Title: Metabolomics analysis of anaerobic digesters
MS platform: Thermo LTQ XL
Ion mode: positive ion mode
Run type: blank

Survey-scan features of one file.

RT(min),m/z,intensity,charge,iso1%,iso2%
19.62,256.939,5.6e3,-,-,-
19.64,98.975,1.1e4,-,-,-
19.65,140.001,2.6e5,-,-,-
19.65,60.057,1.0e4,-,-,-
19.67,81.987,3.6e4,-,-,-
19.67,60.063,2.8e4,-,-,-
19.67,391.284,1.1e4,-,-,-
19.68,286.120,3.0e4,-,-,-
19.68,268.097,2.5e4,-,-,-
19.68,164.122,1.3e4,-,-,-
19.68,164.123,9.5e3,-,-,-
19.68,199.000,6.0e3,-,-,-
19.70,459.350,9.1e3,-,-,-
19.70,141.005,8.4e3,-,-,-
19.71,69.044,5.8e3,-,-,-
19.73,181.028,2.6e5,-,-,-
19.73,74.096,1.2e5,-,-,-
19.73,124.086,1.0e4,-,-,-
19.73,164.092,8.3e3,-,-,-
19.73,194.117,7.4e3,-,-,-
19.73,95.060,7.3e3,-,-,-
19.73,123.089,6.5e3,-,-,-
19.74,112.895,2.9e4,-,-,-
19.74,330.336,1.5e4,-,-,-
19.74,288.118,1.3e4,-,-,-
19.74,164.126,7.0e3,-,-,-
19.76,59.059,2.7e4,-,-,-
19.76,77.071,1.4e4,-,-,-
19.76,208.991,9.8e3,-,-,-
19.76,151.096,9.6e3,-,-,-
19.77,140.001,2.8e5,-,-,-
19.77,164.106,6.5e4,-,-,-
19.77,286.107,1.5e4,-,-,-
19.77,166.116,9.7e3,-,-,-
19.77,316.001,9.4e3,-,-,-
19.77,406.202,8.7e3,-,-,-
19.77,456.350,5.6e3,-,-,-
19.77,449.216,5.3e3,-,-,-
19.79,158.985,1.0e4,-,-,-
19.80,80.993,7.7e3,-,-,-
19.80,465.731,5.2e3,-,-,-
19.83,326.067,1.6e4,-,-,-
19.83,182.031,1.5e4,-,-,-
19.83,124.095,1.3e4,-,-,-
19.83,459.350,9.0e3,-,-,-
19.85,268.103,1.4e4,-,-,-
19.85,198.950,5.8e3,-,-,-
19.85,130.059,5.1e3,-,-,-
19.86,172.152,9.9e3,-,-,-
19.86,98.975,9.9e3,-,-,-
19.86,164.094,8.4e3,-,-,-
19.86,139.989,6.8e3,-,-,-
19.86,77.004,5.3e3,-,-,-
19.88,109.076,9.1e3,-,-,-
19.88,199.180,7.2e3,-,-,-
19.88,286.125,6.1e3,-,-,-
19.88,131.081,5.2e3,-,-,-
19.89,140.001,2.4e5,-,-,-
19.89,146.093,2.3e4,-,-,-
19.91,164.103,3.3e4,-,-,-
19.91,200.026,1.7e4,-,-,-
19.91,123.093,6.5e3,-,-,-
19.92,164.107,8.5e4,-,-,-
19.94,200.019,1.0e4,-,-,-
19.97,325.071,1.6e4,-,-,-
19.97,411.321,8.4e3,-,-,-
19.97,372.347,7.7e3,-,-,-
19.98,118.086,2.7e4,-,-,-
19.98,81.987,2.7e4,-,-,-
19.98,208.990,1.0e4,-,-,-
19.98,200.042,7.9e3,-,-,-
19.98,200.018,7.8e3,-,-,-
20.00,165.109,2.6e5,1,6,-
20.00,178.125,2.6e4,-,-,-
20.00,546.398,1.4e4,-,-,-
20.00,138.938,1.2e4,-,-,-
20.00,406.201,5.3e3,-,-,-
20.01,480.279,1.0e4,-,-,-
20.01,399.998,9.7e3,-,-,-
20.01,146.095,7.4e3,-,-,-
20.01,316.002,6.9e3,-,-,-
20.03,95.060,9.2e3,-,-,-
20.03,131.162,7.1e3,-,-,-
20.03,130.058,6.3e3,-,-,-
20.04,164.106,5.6e4,-,-,-
20.04,286.120,3.3e4,-,-,-
20.06,104.107,9.1e3,-,-,-
20.06,69.044,6.9e3,-,-,-
20.07,164.100,1.8e4,-,-,-
20.07,164.140,1.6e4,-,-,-
20.07,164.099,1.6e4,-,-,-
20.09,158.996,6.5e4,-,-,-
20.09,193.143,8.7e3,-,-,-
20.09,164.126,7.1e3,-,-,-
20.09,321.131,6.1e3,-,-,-
20.09,274.238,5.4e3,-,-,-
20.10,165.109,2.7e5,-,-,-
20.13,288.117,1.1e4,-,-,-
20.16,414.321,1.9e4,-,-,-
20.16,151.096,8.4e3,-,-,-
20.18,164.079,1.5e4,-,-,-
20.18,326.068,1.5e4,-,-,-
20.19,183.047,1.9e4,-,-,-
20.19,286.106,1.4e4,-,-,-
20.19,167.963,9.7e3,-,-,-
20.19,153.089,8.1e3,-,-,-
20.19,199.180,7.8e3,-,-,-
20.21,140.001,1.5e5,-,-,-
20.21,64.015,1.1e5,-,-,-
20.21,112.895,2.3e4,-,-,-
20.21,83.060,1.2e4,-,-,-
20.21,326.065,1.2e4,-,-,-
20.21,499.373,9.6e3,-,-,-
20.21,107.055,8.7e3,-,-,-
20.21,77.004,8.2e3,-,-,-
20.21,256.939,6.9e3,-,-,-
20.22,114.091,1.2e4,-,-,-
20.22,198.950,9.5e3,-,-,-
20.22,56.049,8.2e3,-,-,-
20.24,415.324,7.6e3,-,-,-
20.24,131.162,6.8e3,-,-,-
20.25,256.964,2.2e4,-,-,-
20.25,330.336,1.2e4,-,-,-
20.27,286.119,2.5e4,-,-,-
20.27,338.967,7.8e3,-,-,-
20.27,459.350,6.5e3,-,-,-
20.28,118.086,2.7e4,-,-,-
20.28,81.044,1.1e4,-,-,-
20.28,207.159,7.8e3,-,-,-
20.28,98.975,7.5e3,-,-,-
20.31,81.987,3.2e4,-,-,-
20.31,77.071,1.6e4,-,-,-
20.31,164.123,9.8e3,-,-,-
20.31,267.171,8.9e3,-,-,-
20.33,164.140,1.6e4,-,-,-
20.33,274.273,1.3e4,-,-,-
20.33,82.970,1.0e4,-,-,-
20.33,139.990,9.3e3,-,-,-
20.33,208.990,8.5e3,-,-,-
20.33,391.224,8.2e3,-,-,-
20.33,163.132,7.8e3,-,-,-
20.33,325.068,6.3e3,-,-,-
20.33,465.732,5.3e3,-,-,-
20.34,117.113,9.9e3,-,-,-
20.36,64.015,1.3e5,-,-,-
20.36,200.026,1.6e4,-,-,-
20.36,120.966,1.5e4,-,-,-
20.36,164.079,1.4e4,-,-,-
20.36,164.096,1.1e4,-,-,-
20.39,178.125,2.9e4,-,-,-
20.39,325.073,1.9e4,-,-,-
20.39,146.094,1.6e4,-,-,-
20.39,199.180,1.1e4,-,-,-
20.39,104.107,1.0e4,-,-,-
20.39,79.029,7.4e3,-,-,-
20.39,356.352,7.1e3,-,-,-
20.40,158.996,5.3e4,-,-,-
20.40,131.162,1.3e4,-,-,-
20.40,193.143,6.1e3,-,-,-
20.42,286.108,1.5e4,-,-,-
20.42,158.985,1.5e4,-,-,-
20.42,372.347,1.2e4,-,-,-
20.42,277.104,9.3e3,-,-,-
20.43,181.028,2.2e5,-,-,-
20.43,164.114,5.3e4,-,-,-
20.45,436.253,7.9e3,-,-,-
20.46,165.109,3.0e5,-,-,-
20.46,287.116,1.2e5,-,-,-
20.46,81.987,2.9e4,-,-,-
20.46,164.118,2.0e4,-,-,-
20.46,114.892,8.8e3,-,-,-
20.46,207.159,7.6e3,-,-,-
20.46,56.049,6.0e3,-,-,-
20.49,268.097,2.1e4,-,-,-
20.49,146.093,2.1e4,-,-,-
20.49,256.950,9.3e3,-,-,-
20.49,164.126,7.7e3,-,-,-
20.49,243.287,7.1e3,-,-,-
20.49,139.991,7.1e3,-,-,-
20.51,166.116,7.7e3,-,-,-
20.51,109.076,5.9e3,-,-,-
20.54,237.979,6.3e3,-,-,-
20.55,268.103,1.3e4,-,-,-
20.55,391.223,6.7e3,-,-,-
20.57,308.095,2.5e4,-,-,-
20.57,200.026,1.2e4,-,-,-
20.57,61.047,8.0e3,-,-,-
20.57,199.001,5.5e3,-,-,-
20.58,325.072,1.8e4,-,-,-
20.60,164.104,3.4e4,-,-,-
20.60,120.966,1.2e4,-,-,-
20.60,164.092,8.7e3,-,-,-
20.60,164.129,6.1e3,-,-,-
20.60,286.254,5.8e3,-,-,-
20.61,141.005,8.5e3,-,-,-
20.61,436.253,5.4e3,-,-,-
20.63,81.987,2.5e4,-,-,-
20.63,183.047,8.4e3,-,-,-
20.64,60.057,1.0e4,-,-,-
20.64,263.178,6.7e3,-,-,-
20.64,415.324,6.4e3,-,-,-
20.66,204.994,1.7e4,-,-,-
20.67,503.376,8.4e3,-,-,-
20.67,79.028,6.1e3,-,-,-
20.69,165.109,3.3e5,-,-,-
20.69,112.895,2.7e4,-,-,-
20.69,77.071,1.5e4,-,-,-
20.69,207.158,6.6e3,-,-,-
20.69,100.112,6.1e3,-,-,-
20.70,268.097,2.1e4,-,-,-
20.70,326.067,1.6e4,-,-,-
20.70,459.349,1.2e4,-,-,-
20.70,98.975,1.1e4,-,-,-
20.70,243.287,9.3e3,-,-,-
20.70,77.004,8.6e3,-,-,-
20.70,328.321,7.6e3,-,-,-
20.72,74.096,1.2e5,-,-,-
20.72,64.015,1.1e5,-,-,-
20.72,192.141,5.5e4,-,-,-
20.72,286.122,1.6e4,-,-,-
20.72,286.106,1.4e4,-,-,-
20.73,124.095,1.7e4,-,-,-
20.75,165.109,3.3e5,-,-,-
20.75,146.094,1.5e4,-,-,-
20.75,208.990,8.1e3,-,-,-
20.75,56.049,7.4e3,-,-,-
20.76,155.154,8.5e3,-,-,-
20.76,213.934,8.3e3,-,-,-
20.78,164.079,1.5e4,-,-,-
20.78,241.049,1.2e4,-,-,-
20.78,81.044,1.1e4,-,-,-
20.81,164.121,1.7e4,-,-,-
20.81,358.367,1.3e4,-,-,-
20.81,306.263,1.1e4,-,-,-
20.81,109.076,8.7e3,-,-,-
20.81,120.966,8.0e3,-,-,-
20.81,256.952,6.3e3,-,-,-
20.82,166.116,9.4e3,-,-,-
20.82,391.224,6.5e3,-,-,-
20.82,69.044,5.2e3,-,-,-
20.84,151.096,6.9e3,-,-,-
20.85,242.087,1.6e4,-,-,-
20.85,124.086,1.5e4,-,-,-
20.85,289.113,1.2e4,-,-,-
20.85,294.929,9.6e3,-,-,-
20.85,172.152,7.7e3,-,-,-
20.85,199.180,7.7e3,-,-,-
20.87,81.988,2.4e4,-,-,-
20.88,60.045,7.9e3,-,-,-
20.88,59.067,6.4e3,-,-,-
20.88,195.122,6.1e3,-,-,-
20.90,114.893,9.8e3,-,-,-
20.90,60.044,8.4e3,-,-,-
20.91,207.159,9.7e3,-,-,-
20.91,480.281,6.0e3,-,-,-
20.93,198.185,2.3e4,-,-,-
20.93,164.140,1.9e4,-,-,-
20.93,131.162,1.0e4,-,-,-
20.93,100.112,7.0e3,-,-,-
20.93,193.142,5.0e3,-,-,-
20.93,378.321,5.0e3,-,-,-
20.94,164.106,7.8e4,-,-,-
20.94,465.734,5.0e3,-,-,-
20.96,277.105,8.5e3,-,-,-
20.97,181.028,2.1e5,-,-,-
20.97,164.079,1.9e4,-,-,-
20.97,164.140,1.8e4,-,-,-
20.97,294.929,8.0e3,-,-,-
20.97,130.058,7.2e3,-,-,-
20.97,104.107,6.9e3,-,-,-
20.99,164.106,7.4e4,-,-,-
20.99,124.094,2.1e4,-,-,-
20.99,167.963,5.6e3,-,-,-
21.00,609.176,8.3e3,-,-,-
21.00,95.060,5.9e3,-,-,-
21.02,117.113,2.2e4,-,-,-
21.02,146.099,1.3e4,-,-,-
21.03,141.005,7.2e3,-,-,-
21.05,114.892,8.1e3,-,-,-
21.05,193.142,7.1e3,-,-,-
21.05,438.378,6.6e3,-,-,-
21.06,109.076,1.0e4,-,-,-
21.06,199.180,8.4e3,-,-,-
21.06,436.253,6.4e3,-,-,-
21.08,112.895,3.0e4,-,-,-
21.09,503.375,6.2e3,-,-,-
21.11,81.987,2.8e4,-,-,-
21.11,165.106,1.9e4,-,-,-
21.11,164.119,1.3e4,-,-,-
21.11,463.302,1.2e4,-,-,-
21.11,243.287,6.2e3,-,-,-
21.11,391.224,5.9e3,-,-,-
21.12,81.987,2.9e4,-,-,-
21.12,166.112,1.5e4,-,-,-
21.12,567.328,8.5e3,-,-,-
21.12,164.136,6.5e3,-,-,-
21.14,325.072,1.7e4,-,-,-
21.14,391.284,1.1e4,-,-,-
21.14,164.095,1.1e4,-,-,-
21.14,155.154,9.9e3,-,-,-
21.15,288.117,1.3e4,-,-,-
21.15,117.113,1.3e4,-,-,-
21.17,164.094,9.4e3,-,-,-
21.17,83.060,9.0e3,-,-,-
21.17,480.279,8.3e3,-,-,-
21.17,499.373,6.5e3,-,-,-
21.17,130.058,6.0e3,-,-,-
21.20,146.094,2.1e4,-,-,-
21.20,114.091,1.4e4,-,-,-
21.21,287.116,1.1e5,-,-,-
21.21,286.123,1.4e4,-,-,-
21.21,164.140,1.1e4,-,-,-
21.21,166.116,6.6e3,-,-,-
21.23,356.353,8.1e3,-,-,-
21.23,194.533,5.9e3,-,-,-
21.24,140.001,1.6e5,1,3,-
21.24,165.117,6.2e3,-,-,-
21.26,330.336,8.9e3,-,-,-
21.26,124.086,8.5e3,-,-,-
21.27,164.049,2.5e4,-,-,-
21.27,182.031,1.2e4,-,-,-
21.27,391.225,7.9e3,-,-,-
21.27,131.162,7.0e3,-,-,-
21.29,178.125,2.2e4,-,-,-
21.30,326.067,1.2e4,-,-,-
21.32,480.279,7.6e3,-,-,-
21.32,609.175,4.9e3,-,-,-
21.33,325.073,1.8e4,-,-,-
21.33,286.107,1.7e4,-,-,-
21.33,524.305,5.0e3,-,-,-
21.35,306.263,9.1e3,-,-,-
21.36,165.109,3.4e5,-,-,-
21.36,120.966,1.5e4,-,-,-
21.36,98.975,8.9e3,-,-,-
21.36,166.116,8.5e3,-,-,-
21.36,193.143,5.8e3,-,-,-
21.38,158.012,2.7e4,-,-,-
21.38,399.999,1.0e4,-,-,-
21.38,151.096,9.4e3,-,-,-
21.38,124.086,7.7e3,-,-,-
21.38,59.062,6.9e3,-,-,-
21.38,247.209,6.1e3,-,-,-
21.41,130.058,6.0e3,-,-,-
21.42,166.114,2.2e4,-,-,-
21.42,60.057,1.0e4,-,-,-
21.44,208.990,9.1e3,-,-,-
21.45,164.113,8.3e4,-,-,-
21.45,286.119,2.7e4,-,-,-
21.45,183.047,1.0e4,-,-,-
21.45,60.045,6.2e3,-,-,-
21.47,77.004,7.2e3,-,-,-
21.47,61.047,7.2e3,-,-,-
21.47,269.099,5.3e3,-,-,-
21.48,398.002,1.3e4,-,-,-
21.48,289.113,8.0e3,-,-,-
21.48,194.533,6.8e3,-,-,-
21.48,503.376,6.7e3,-,-,-
21.50,120.966,1.1e4,-,-,-
21.50,200.025,9.2e3,-,-,-
21.51,165.109,3.3e5,-,-,-
21.51,207.159,8.2e3,-,-,-
21.51,213.934,8.1e3,-,-,-
21.51,267.172,7.9e3,-,-,-
21.53,178.125,2.9e4,-,-,-
21.53,268.097,2.1e4,-,-,-
21.53,243.287,8.2e3,-,-,-
21.53,193.143,7.7e3,-,-,-
21.54,164.140,1.7e4,-,-,-
21.54,164.128,7.8e3,-,-,-
21.54,139.991,5.2e3,-,-,-
21.56,218.996,9.0e3,-,-,-
21.56,131.162,8.5e3,-,-,-
21.56,95.060,7.7e3,-,-,-
21.56,195.122,5.9e3,-,-,-
21.57,302.305,1.4e4,-,-,-
21.57,406.202,9.5e3,-,-,-
21.57,81.044,9.3e3,-,-,-
21.57,151.096,8.7e3,-,-,-
21.57,328.321,7.3e3,-,-,-
21.57,172.152,6.5e3,-,-,-
21.59,325.072,1.5e4,-,-,-
21.59,609.176,8.3e3,-,-,-
21.60,147.096,5.0e3,-,-,-
21.62,286.108,1.7e4,-,-,-
21.62,59.061,1.4e4,-,-,-
21.62,104.107,1.1e4,-,-,-
21.62,109.076,6.8e3,-,-,-
21.63,146.094,2.0e4,-,-,-
21.63,164.140,1.8e4,-,-,-
21.65,146.099,1.4e4,-,-,-
21.65,158.985,5.0e3,-,-,-
21.66,112.895,2.6e4,-,-,-
21.66,325.072,1.2e4,-,-,-
21.69,101.071,1.0e5,-,-,-
21.69,289.113,8.8e3,-,-,-
21.71,140.001,1.3e5,-,-,-
21.71,164.106,9.4e4,-,-,-
21.71,326.067,1.6e4,-,-,-
21.71,114.892,8.6e3,-,-,-
21.71,356.351,5.5e3,-,-,-
